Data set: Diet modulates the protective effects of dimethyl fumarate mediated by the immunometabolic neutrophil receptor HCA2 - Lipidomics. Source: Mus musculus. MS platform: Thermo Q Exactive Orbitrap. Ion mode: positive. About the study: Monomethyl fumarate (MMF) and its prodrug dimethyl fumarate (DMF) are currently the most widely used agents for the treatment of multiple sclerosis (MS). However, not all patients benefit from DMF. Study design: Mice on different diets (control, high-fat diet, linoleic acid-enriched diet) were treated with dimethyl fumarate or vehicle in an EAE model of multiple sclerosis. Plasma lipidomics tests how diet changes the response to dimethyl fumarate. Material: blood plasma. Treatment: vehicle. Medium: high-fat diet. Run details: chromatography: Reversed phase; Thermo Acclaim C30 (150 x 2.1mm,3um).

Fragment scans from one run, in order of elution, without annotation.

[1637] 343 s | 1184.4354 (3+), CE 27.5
abundant, >25%: 309.279,2505.426 | less abundant, 5-25%: 860.103,1887.285,1123.394,933.823,520.354,368.642

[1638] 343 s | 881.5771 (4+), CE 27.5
abundant, >25%: 309.279 | less abundant, 5-25%: 310.283,1988.716,1323.817,670.983,291.465,550.935,541.173,387.421,360.363,261.267

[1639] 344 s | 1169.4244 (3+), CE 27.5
abundant, >25%: 309.280,3504.909,3183.588,3293.528,621.194 | less abundant, 5-25%: 574.330,497.459,399.442,259.750

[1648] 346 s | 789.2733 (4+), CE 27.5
abundant, >25%: 309.279 | less abundant, 5-25%: 310.285,886.390,1847.207 | low abundance, <5%: 857.369,653.397,929.161,623.361,278.382,613.008,283.176,280.168

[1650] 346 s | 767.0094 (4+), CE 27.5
abundant, >25%: 309.279 | less abundant, 5-25%: 310.283,1514.362,309.315,283.263,1104.068 | low abundance, <5%: 286.101,216.330

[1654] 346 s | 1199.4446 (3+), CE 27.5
abundant, >25%: 309.278,2980.902,822.462 | less abundant, 5-25%: 373.037,590.358,442.916,382.572,348.287

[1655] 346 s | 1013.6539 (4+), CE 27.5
abundant, >25%: 309.280 | less abundant, 5-25%: 3178.977,310.284,3665.281,1368.641,871.022,536.396,428.095,575.794,395.307,402.030

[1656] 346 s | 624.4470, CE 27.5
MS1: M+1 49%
abundant, >25%: 91.954,507.445,507.374,507.538,105.064 | less abundant, 5-25%: 92.014

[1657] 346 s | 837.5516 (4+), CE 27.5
abundant, >25%: 309.280,283.262,310.283 | less abundant, 5-25%: 778.463,867.163,367.926,952.874,297.136,265.221,264.136,278.260

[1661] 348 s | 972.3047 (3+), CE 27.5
abundant, >25%: 309.279,307.265 | less abundant, 5-25%: 310.282,2282.412,1261.718,850.307,567.740,792.497,470.815,409.116,589.981,228.467,210.485,267.587,284.254,275.776

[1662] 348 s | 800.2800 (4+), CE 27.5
abundant, >25%: 309.280 | less abundant, 5-25%: 310.283,782.573,283.264 | low abundance, <5%: 2566.121,941.790,1648.332,854.875,283.174,302.127,257.871

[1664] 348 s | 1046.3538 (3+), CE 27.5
abundant, >25%: 309.279 | less abundant, 5-25%: 310.282,2861.432,1376.790,2106.999,1737.870,972.534,2885.120,1470.200,1266.137,630.450,759.434,307.264,747.003 | low abundance, <5%: 247.239,305.249,248.228

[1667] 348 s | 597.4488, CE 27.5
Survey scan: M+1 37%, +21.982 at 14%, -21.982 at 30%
abundant, >25%: 597.452 | less abundant, 5-25%: 89.060,91.952,285.169,83.042,322.175,553.734,201.019,257.780,401.380,152.961,370.432

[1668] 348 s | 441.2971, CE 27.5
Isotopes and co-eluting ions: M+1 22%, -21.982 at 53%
abundant, >25%: 441.300,91.954 | less abundant, 5-25%: 378.687,122.969,348.916,80.085

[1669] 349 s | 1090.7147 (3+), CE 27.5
abundant, >25%: 309.279 | less abundant, 5-25%: 310.284,508.112,1398.610,578.053,269.317,299.626,231.569

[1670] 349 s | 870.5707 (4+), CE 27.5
abundant, >25%: 309.280 | less abundant, 5-25%: 310.284,687.500,811.490,1600.235,2252.373,3364.370,309.315,283.176,508.200,685.150,283.264,507.919 | low abundance, <5%: 465.876,462.270

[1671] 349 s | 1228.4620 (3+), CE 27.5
abundant, >25%: 309.279,1346.317,3221.546,2365.990,2385.732,1890.878,509.180,1126.186 | less abundant, 5-25%: 374.818,491.538,268.956,257.705

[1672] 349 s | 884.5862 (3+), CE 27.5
abundant, >25%: 309.279 | less abundant, 5-25%: 307.264,507.800,310.283,1332.111,239.150,526.962,532.463,253.295,506.725,411.595,259.231

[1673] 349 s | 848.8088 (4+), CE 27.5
abundant, >25%: 309.279 | less abundant, 5-25%: 283.264,310.285,899.787,512.231,246.921,234.644

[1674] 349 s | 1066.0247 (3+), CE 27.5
abundant, >25%: 309.280,1429.577,1737.324,1837.837,683.382,453.315 | less abundant, 5-25%: 253.035,232.987,309.247,303.399

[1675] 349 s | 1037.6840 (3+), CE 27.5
abundant, >25%: 309.280,283.264,925.976,386.341

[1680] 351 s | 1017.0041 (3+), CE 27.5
abundant, >25%: 309.280 | less abundant, 5-25%: 310.283,1882.943,1825.435,1668.104 | low abundance, <5%: 1051.053,617.457,353.309,307.265,239.527,289.398,243.602,245.136

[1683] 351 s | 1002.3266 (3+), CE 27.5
abundant, >25%: 309.280 | less abundant, 5-25%: 310.283,1091.062 | low abundance, <5%: 307.264,311.293,772.505,910.819,327.203,295.268,265.253

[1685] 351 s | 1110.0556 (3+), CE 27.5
abundant, >25%: 309.279 | less abundant, 5-25%: 2798.179,2890.443,507.628,2176.254,1072.468,653.047,310.281,434.592,355.965

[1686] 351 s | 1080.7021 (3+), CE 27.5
abundant, >25%: 309.281,3123.111,1954.546,507.997,1183.374,594.343,559.202,393.732,506.517,334.843

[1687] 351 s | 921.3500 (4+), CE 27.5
abundant, >25%: 309.279 | less abundant, 5-25%: 1597.998,1882.084,423.450,310.284,329.248,452.963,658.125,459.608,273.420,279.233,352.763,283.262

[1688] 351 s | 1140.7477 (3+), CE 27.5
abundant, >25%: 309.280 | less abundant, 5-25%: 951.247,451.350,310.282

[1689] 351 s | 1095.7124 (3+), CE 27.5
abundant, >25%: 309.279,2670.339,2207.441,494.966,661.586,274.223 | less abundant, 5-25%: 241.778

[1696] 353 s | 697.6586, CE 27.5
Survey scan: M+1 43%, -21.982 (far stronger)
abundant, >25%: 360.324,91.954,91.948 | less abundant, 5-25%: 514.454,95.104,134.116,193.089,313.791,94.915

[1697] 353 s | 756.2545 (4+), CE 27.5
abundant, >25%: 309.280 | less abundant, 5-25%: 1601.036,507.680,310.282,2438.258,2053.830,711.546,393.356,442.933,442.994,272.962

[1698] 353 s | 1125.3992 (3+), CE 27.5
abundant, >25%: 309.280,310.285 | less abundant, 5-25%: 1760.251,499.165,406.853,506.585,549.530,444.207,445.957,525.540,444.128,396.355,418.516,249.016

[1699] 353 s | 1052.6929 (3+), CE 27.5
abundant, >25%: 309.279,283.263,310.284 | less abundant, 5-25%: 581.098,377.087,308.980,321.131

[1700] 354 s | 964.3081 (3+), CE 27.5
abundant, >25%: 309.279,283.264 | less abundant, 5-25%: 599.357,2263.349,529.238,310.282,200.118

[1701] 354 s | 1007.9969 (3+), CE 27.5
abundant, >25%: 309.278,283.264 | less abundant, 5-25%: 2349.629,1595.017,1315.327,2859.886,1971.686,778.591,310.283

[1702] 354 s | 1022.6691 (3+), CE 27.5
abundant, >25%: 309.279,1604.055,1438.748,2390.326 | less abundant, 5-25%: 283.266,2618.628,1519.225,547.350,546.563,609.481,253.891,286.252,275.637

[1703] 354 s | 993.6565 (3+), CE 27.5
abundant, >25%: 309.279,283.264 | less abundant, 5-25%: 310.283,956.507,635.497,1202.997,754.383,417.310,883.449,376.393,622.550,457.225,316.391,340.829

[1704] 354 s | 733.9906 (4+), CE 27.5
abundant, >25%: 309.280 | less abundant, 5-25%: 1011.376,436.709,720.685,457.198,304.462,224.081

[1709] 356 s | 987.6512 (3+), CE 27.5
abundant, >25%: 309.279 | less abundant, 5-25%: 310.283 | low abundance, <5%: 1727.744,1946.258,1457.656,1114.535,283.174,610.855,884.848,284.985,402.069,239.150,364.116,262.843,226.302,226.432,225.112

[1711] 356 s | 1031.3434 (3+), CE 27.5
abundant, >25%: 309.279 | less abundant, 5-25%: 310.284 | low abundance, <5%: 1319.667,874.301,1055.576,1500.340,1268.949,501.443,371.229,624.126,389.129,228.422

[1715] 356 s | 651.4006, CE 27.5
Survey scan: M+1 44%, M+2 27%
abundant, >25%: 615.425,91.950,651.398,184.074 | less abundant, 5-25%: 507.503,442.247,285.725,507.438,85.002,375.948,352.122,63.046,68.902,89.076

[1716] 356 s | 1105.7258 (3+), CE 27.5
abundant, >25%: 309.278,1602.058 | less abundant, 5-25%: 1015.577,310.283,1616.542,242.607,377.060

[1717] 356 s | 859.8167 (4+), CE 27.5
abundant, >25%: 309.279 | less abundant, 5-25%: 310.283,283.265,3202.551,1121.301,1338.014,1412.201,851.211,361.021

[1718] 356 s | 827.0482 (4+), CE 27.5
abundant, >25%: 309.280,283.263 | less abundant, 5-25%: 310.283,2262.534,622.207,502.554,369.076,330.035,267.115,268.457

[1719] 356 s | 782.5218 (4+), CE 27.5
abundant, >25%: 309.279,283.265 | less abundant, 5-25%: 1977.892,870.561,644.440,417.633,316.841,286.293,232.145,265.167

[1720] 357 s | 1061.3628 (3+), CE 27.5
abundant, >25%: 309.279 | less abundant, 5-25%: 310.283,3036.070,1950.516 | low abundance, <5%: 426.358,273.828

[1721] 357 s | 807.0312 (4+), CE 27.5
abundant, >25%: 309.279 | less abundant, 5-25%: 310.284,2667.478,602.416,1232.756,261.301,629.635,582.747,356.122 | low abundance, <5%: 221.140

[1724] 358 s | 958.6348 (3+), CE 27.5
abundant, >25%: 309.280 | less abundant, 5-25%: 310.283,507.805,283.176 | low abundance, <5%: 307.263,371.230,419.228,909.369,239.150,375.200,492.126,287.147,566.356,221.138,332.987,331.177,212.764,243.126

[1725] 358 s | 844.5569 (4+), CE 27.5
abundant, >25%: 309.279 | less abundant, 5-25%: 310.281,661.488,785.480 | low abundance, <5%: 3305.766,2336.478,1837.561,507.271,348.357,424.806,374.769,283.688,294.411,243.625,232.642

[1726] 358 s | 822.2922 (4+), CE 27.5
abundant, >25%: 309.280 | less abundant, 5-25%: 310.283 | low abundance, <5%: 3251.972,1328.103,1357.072,283.175,327.202,265.253,304.497,287.150,304.567

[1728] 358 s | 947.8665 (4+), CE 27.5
abundant, >25%: 309.280,3622.445 | less abundant, 5-25%: 310.284,1463.763,1498.868,932.933,1271.237,932.750,1274.081,295.516,566.559,373.455

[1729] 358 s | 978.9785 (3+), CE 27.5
abundant, >25%: 309.279,283.263 | less abundant, 5-25%: 756.316,509.780,641.676,310.282

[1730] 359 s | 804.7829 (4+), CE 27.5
abundant, >25%: 309.279,283.264 | less abundant, 5-25%: 310.282,1940.811,836.241,2183.928,647.802,2634.730,1251.847,1160.458,407.099,361.538,267.526,299.430

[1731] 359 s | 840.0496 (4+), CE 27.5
abundant, >25%: 309.279 | less abundant, 5-25%: 310.284,1074.576,307.694,522.219,287.932

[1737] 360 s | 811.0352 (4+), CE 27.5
abundant, >25%: 309.279 | less abundant, 5-25%: 310.282 | low abundance, <5%: 763.567,2758.493,1862.328,507.757,523.479,608.754,636.045,624.040,350.127,469.133,504.105,680.880,265.254,275.136,283.176

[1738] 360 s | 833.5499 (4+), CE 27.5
abundant, >25%: 309.280 | less abundant, 5-25%: 310.283 | low abundance, <5%: 2629.715,1551.537,745.792,765.464,708.891,1376.541,283.176,283.262,327.203,429.614

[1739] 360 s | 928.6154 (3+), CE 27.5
abundant, >25%: 309.280 | less abundant, 5-25%: 310.283,307.264,507.961,1468.704,2717.029,508.109 | low abundance, <5%: 1064.129,403.399,384.210,311.980,436.582,472.151,193.173,232.532

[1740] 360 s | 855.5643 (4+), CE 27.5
abundant, >25%: 309.279 | less abundant, 5-25%: 310.282 | low abundance, <5%: 3061.214,2375.210,1197.087,327.202,239.148,452.164,265.254,243.124

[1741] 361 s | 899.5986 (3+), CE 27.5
abundant, >25%: 309.279 | less abundant, 5-25%: 310.282,307.264,309.315,283.263 | low abundance, <5%: 463.254,952.062,734.421,1292.255,1316.658,924.262,403.781,194.726,291.368,186.003,230.689

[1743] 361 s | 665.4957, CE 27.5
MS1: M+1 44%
abundant, >25%: 665.498 | less abundant, 5-25%: 91.949,409.257,507.936,507.863,599.262,574.965,340.231,640.584,99.030,443.994,656.770

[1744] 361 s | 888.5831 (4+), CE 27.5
abundant, >25%: 309.280 | less abundant, 5-25%: 310.282,2940.749,1650.438,602.418,1406.860,1054.473,262.713,275.399
